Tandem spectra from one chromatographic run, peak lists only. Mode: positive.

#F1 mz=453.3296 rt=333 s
Peak m/z | 187.036 | 217.017 | 240.159 | 259.066 | 420.340 | 435.377 | 453.332
INTENSITY | 0.27 | 0.02 | 0.01 | 0.06 | 0.01 | 0.07 | 1.00

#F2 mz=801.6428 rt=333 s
Peak m/z | 86.097 | 124.997 | 184.073 | 253.084 | 429.371 | 445.211 | 503.303 | 596.462 | 601.528 | 617.448 | 618.457 | 711.517 | 739.486 | 741.439 | 742.453 | 743.510 | 743.540 | 783.612 | 801.645
INTENSITY | 0.02 | 0.02 | 0.32 | 0.01 | 0.02 | 0.02 | 0.02 | 0.04 | 0.02 | 0.04 | 0.19 | 0.01 | 0.05 | 0.04 | 0.33 | 0.02 | 0.03 | 0.05 | 1.00

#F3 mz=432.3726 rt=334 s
Peak m/z | 57.073 | 71.088 | 95.086 | 97.103 | 109.102 | 123.118 | 166.061 | 167.070 | 168.072 | 238.087 | 305.321 | 323.329 | 341.343 | 397.366 | 404.352 | 414.340 | 415.376
INTENSITY | 0.02 | 0.02 | 0.03 | 0.02 | 0.02 | 0.02 | 0.08 | 0.11 | 0.05 | 0.03 | 0.03 | 0.15 | 0.04 | 1.00 | 0.02 | 0.03 | 0.56

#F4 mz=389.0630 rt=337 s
Peak m/z | 116.968 | 134.978 | 152.990 | 195.036 | 371.054 | 389.066
INTENSITY | 0.27 | 0.04 | 0.02 | 1.00 | 0.16 | 0.06

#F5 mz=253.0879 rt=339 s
Peak m/z | 59.064 | 88.938 | 114.953 | 116.969 | 134.979 | 152.991 | 195.037 | 253.092
INTENSITY | 0.45 | 0.03 | 0.02 | 0.68 | 0.06 | 0.03 | 1.00 | 0.11

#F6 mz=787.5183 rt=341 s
Peak m/z | 167.154 | 184.073 | 185.079 | 195.035 | 237.089 | 444.213 | 503.266 | 593.441 | 601.527 | 602.507 | 604.493 | 638.416 | 646.507 | 712.537 | 728.466 | 729.495 | 729.524 | 729.589 | 752.516 | 769.585 | 784.549 | 787.527
INTENSITY | 0.01 | 0.22 | 0.02 | 0.01 | 0.01 | 0.02 | 0.03 | 0.02 | 0.01 | 0.02 | 0.02 | 0.01 | 0.02 | 0.01 | 0.03 | 0.02 | 0.02 | 0.02 | 0.04 | 0.01 | 0.01 | 1.00

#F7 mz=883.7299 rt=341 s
Peak m/z | 184.073 | 283.019 | 437.358 | 469.332 | 469.363 | 502.330 | 689.557 | 711.529 | 763.509 | 786.509 | 825.571 | 880.677
INTENSITY | 0.22 | 0.02 | 0.20 | 0.20 | 0.45 | 0.03 | 1.00 | 0.03 | 0.02 | 0.02 | 0.05 | 0.03

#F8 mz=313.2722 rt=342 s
Peak m/z | 57.038 | 57.075 | 59.061 | 65.041 | 69.070 | 81.070 | 85.100 | 91.056 | 109.100 | 118.084 | 119.897 | 121.031 | 149.023 | 205.085 | 257.257 | 259.219 | 296.194 | 313.271
INTENSITY | 0.01 | 0.04 | 0.04 | 0.01 | 0.01 | 0.01 | 0.01 | 0.35 | 0.01 | 0.01 | 0.01 | 0.03 | 0.40 | 0.12 | 0.01 | 0.01 | 0.02 | 1.00

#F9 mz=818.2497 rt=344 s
Peak m/z | 59.063 | 162.955 | 184.072 | 563.070 | 606.057 | 617.997 | 624.047 | 630.417 | 636.014 | 693.439 | 694.436 | 711.516 | 731.545 | 752.501 | 752.527 | 753.496 | 758.522 | 758.572 | 759.449 | 760.585 | 818.255
INTENSITY | 0.12 | 0.01 | 0.14 | 0.01 | 0.01 | 0.06 | 0.08 | 0.03 | 0.03 | 0.05 | 0.05 | 0.10 | 0.08 | 0.04 | 0.07 | 0.02 | 0.02 | 0.02 | 0.01 | 0.04 | 1.00

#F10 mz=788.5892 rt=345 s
Peak m/z | 184.073 | 730.534 | 788.589
INTENSITY | 0.15 | 1.00 | 0.18

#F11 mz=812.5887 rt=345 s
Peak m/z | 184.073 | 627.533 | 711.519 | 752.515 | 754.536 | 812.587
INTENSITY | 0.16 | 0.07 | 0.02 | 0.04 | 1.00 | 0.48

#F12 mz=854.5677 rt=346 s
Peak m/z | 184.073 | 577.517 | 837.537 | 854.563
INTENSITY | 0.15 | 0.28 | 0.03 | 1.00

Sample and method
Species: Homo sapiens
Method: positive mode QTOF
Material: fasted plasma
Clinical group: bipolar disorder (type I)
Data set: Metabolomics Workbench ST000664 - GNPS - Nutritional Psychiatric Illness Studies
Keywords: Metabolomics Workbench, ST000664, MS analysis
